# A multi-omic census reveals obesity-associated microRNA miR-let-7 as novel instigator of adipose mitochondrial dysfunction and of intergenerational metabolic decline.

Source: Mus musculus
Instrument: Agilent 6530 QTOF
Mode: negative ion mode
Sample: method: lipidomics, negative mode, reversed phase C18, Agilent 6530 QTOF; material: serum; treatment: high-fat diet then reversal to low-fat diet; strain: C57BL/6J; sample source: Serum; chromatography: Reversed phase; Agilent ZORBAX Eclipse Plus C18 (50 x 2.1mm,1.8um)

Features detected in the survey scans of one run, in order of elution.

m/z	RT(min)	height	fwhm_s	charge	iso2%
762.504	3.83	1.2e3	5	1	-
226.978	3.83	1.1e3	7	-	-
239.095	3.84	2.8e3	16	-	-
195.080	3.84	1.9e3	5	-	-
155.003	3.84	1.6e3	5	-	-
311.171	3.84	1.2e3	3	-	-
834.489	3.84	1.1e3	3	-	-
620.999	3.85	1.5e3	55	-	-
642.472	3.85	1.1e3	12	-	-
389.289	3.86	2.3e3	194	-	-
834.478	3.86	1.3e3	3	-	-
752.471	3.87	1.8e3	7	1	-
724.442	3.87	1.6e3	7	1	-
673.449	3.88	1.9e3	8	1	-
555.289	3.88	1.6e3	6	1	-
807.501	3.91	3.1e3	6	1	25
657.362	3.91	1.2e3	7	-	-
685.394	3.92	1.3e3	5	-	-
606.370	3.92	1.2e3	4	-	-
714.499	3.93	3.0e3	8	1	22
865.499	3.93	1.3e3	10	1	-
285.180	3.93	1.1e3	19	-	-
858.519	3.93	1.1e3	4	-	-
627.016	3.94	2.7e3	78	1	-
359.294	3.95	1.9e3	6	-	-
738.506	3.96	2.5e3	10	1	-
388.029	3.96	1.5e3	35	-	-
762.508	3.96	1.7e3	7	1	-
715.034	3.98	1.2e3	24	-	-
633.033	3.99	1.8e3	51	-	-
703.002	3.99	1.3e3	66	-	-
441.257	4.00	1.5e3	3	-	-
358.998	4.00	1.2e3	18	-	-
551.030	4.01	2.4e3	79	-	-
121.030	4.01	1.7e3	82	-	-
651.447	4.01	1.3e3	6	1	-
219.004	4.01	1.2e3	16	-	-
447.267	4.01	1.2e3	8	-	-
901.544	4.02	2.7e3	6	1	27
709.018	4.02	2.0e3	76	-	-
138.019	4.02	1.5e3	46	-	-
815.549	4.02	1.4e3	5	1	-
830.497	4.03	2.0e3	7	1	-
362.981	4.03	1.1e3	12	-	-
239.096	4.04	2.7e3	6	-	-
101.001	4.05	2.0e3	16	-	-
655.421	4.05	1.6e3	7	-	-
154.999	4.05	1.7e3	23	-	-
101.933	4.05	1.6e3	78	-	-
209.003	4.05	1.3e3	36	-	-
475.208	4.05	1.3e3	23	-	-
667.473	4.06	1.4e3	8	-	-
538.997	4.06	1.4e3	47	-	-
763.555	4.07	2.0e3	5	-	-
836.534	4.07	1.6e3	3	-	-
626.480	4.08	3.3e3	7	1	-
761.556	4.08	2.6e3	6	-	-
740.520	4.08	1.7e3	10	1	-
666.469	4.09	3.3e3	7	-	-
997.520	4.09	1.4e3	5	1	-
719.486	4.10	2.3e3	6	1	-
225.005	4.10	2.0e3	3	-	-
1081.698	4.10	1.7e3	6	-	-
130.943	4.10	1.6e3	78	-	-
1079.519	4.10	1.1e3	5	-	-
788.523	4.10	2.4e3	8	-	-
421.155	4.11	3.3e3	78	-	-
490.280	4.11	1.2e3	43	-	-
658.503	4.11	1.1e3	7	-	-
646.505	4.12	2.7e3	7	-	-
335.292	4.12	2.3e3	6	1	-
377.089	4.12	1.1e3	11	-	-
202.031	4.12	1.1e3	4	-	-
266.149	4.12	1.1e3	17	-	-
686.518	4.13	2.6e3	7	-	-
337.228	4.13	1.8e3	11	-	-
311.168	4.13	1.6e3	32	-	-
423.144	4.13	1.6e3	17	-	-
789.524	4.13	1.4e3	9	-	-
325.179	4.13	1.3e3	4	-	-
1082.698	4.13	1.1e3	6	-	-
139.005	4.13	1.1e3	10	-	-
423.325	4.14	2.8e3	7	1	-
1185.530	4.14	1.8e3	5	-	-
644.488	4.14	1.6e3	10	1	-
666.990	4.14	1.3e3	7	-	-
269.086	4.14	1.2e3	7	-	-
381.233	4.14	1.1e3	12	-	-
239.097	4.15	3.0e3	8	-	-
397.225	4.15	1.8e3	34	1	-
1015.508	4.15	1.8e3	6	1	28
894.569	4.15	1.6e3	3	-	-
285.179	4.15	1.6e3	35	-	-
401.132	4.15	1.4e3	20	-	-
325.184	4.15	1.1e3	3	-	-
234.974	4.15	1.1e3	44	-	-
1079.679	4.15	1.1e3	6	-	-
1037.491	4.15	2.3e3	6	1	32
771.515	4.15	2.0e3	16	-	-
1225.740	4.15	1.9e3	6	1	43
